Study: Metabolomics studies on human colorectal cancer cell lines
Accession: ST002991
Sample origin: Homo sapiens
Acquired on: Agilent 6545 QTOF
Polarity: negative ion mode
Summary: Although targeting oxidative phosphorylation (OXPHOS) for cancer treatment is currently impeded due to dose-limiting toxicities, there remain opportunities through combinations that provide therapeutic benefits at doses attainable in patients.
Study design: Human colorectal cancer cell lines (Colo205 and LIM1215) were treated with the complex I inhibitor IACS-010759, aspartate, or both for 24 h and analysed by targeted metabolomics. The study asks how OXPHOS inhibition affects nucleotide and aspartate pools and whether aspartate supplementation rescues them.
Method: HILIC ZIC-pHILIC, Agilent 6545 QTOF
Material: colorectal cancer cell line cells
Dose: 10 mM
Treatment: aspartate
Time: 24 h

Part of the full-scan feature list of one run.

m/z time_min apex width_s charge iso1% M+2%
174.971 23.92 6.5e3 7 - - -
270.889 23.93 4.7e3 60 - - -
270.909 23.93 2.3e3 26 - - -
178.910 23.96 2.6e3 23 - - -
189.032 23.96 2.4e3 17 - - -
97.932 23.97 2.2e3 39 - - -
428.838 23.98 2.9e3 43 - - -
100.934 23.99 3.9e3 158 - - -
178.894 23.99 3.0e3 23 - - -
177.896 24.00 8.1e3 61 - - -
336.898 24.00 4.5e3 204 - - -
435.106 24.03 3.1e3 11 - - -
351.880 24.03 2.2e3 6 - - -
351.861 24.05 3.7e3 57 - - -
352.098 24.05 2.5e3 53 - - -
603.987 24.05 2.3e3 9 - - -
120.053 24.06 5.7e3 22 - - -
352.860 24.06 3.4e3 55 - - -
118.942 24.06 2.5e3 9 - - -
174.971 24.07 6.8e3 5 - - -
118.929 24.07 4.5e3 53 - - -
188.956 24.08 2.3e3 22 - - -
242.980 24.08 2.3e3 92 - - -
350.861 24.09 1.1e4 59 - - -
417.096 24.09 8.7e3 29 - - -
197.908 24.10 2.5e3 14 - - -
78.978 24.11 2.7e3 6 - - -
166.054 24.13 2.4e3 57 - - -
192.927 24.16 9.6e3 60 - - -
274.885 24.16 9.0e3 67 - - -
114.934 24.16 7.7e3 52 - - -
174.971 24.17 5.3e3 5 - - -
178.903 24.17 2.9e3 7 - - -
177.912 24.19 3.9e3 54 - - -
159.908 24.20 4.1e3 65 - - -
137.936 24.20 2.6e3 26 - - -
118.941 24.22 3.0e3 24 - - -
99.938 24.24 1.0e4 58 - - -
350.881 24.24 5.6e3 51 - - -
273.903 24.25 7.5e3 49 - - -
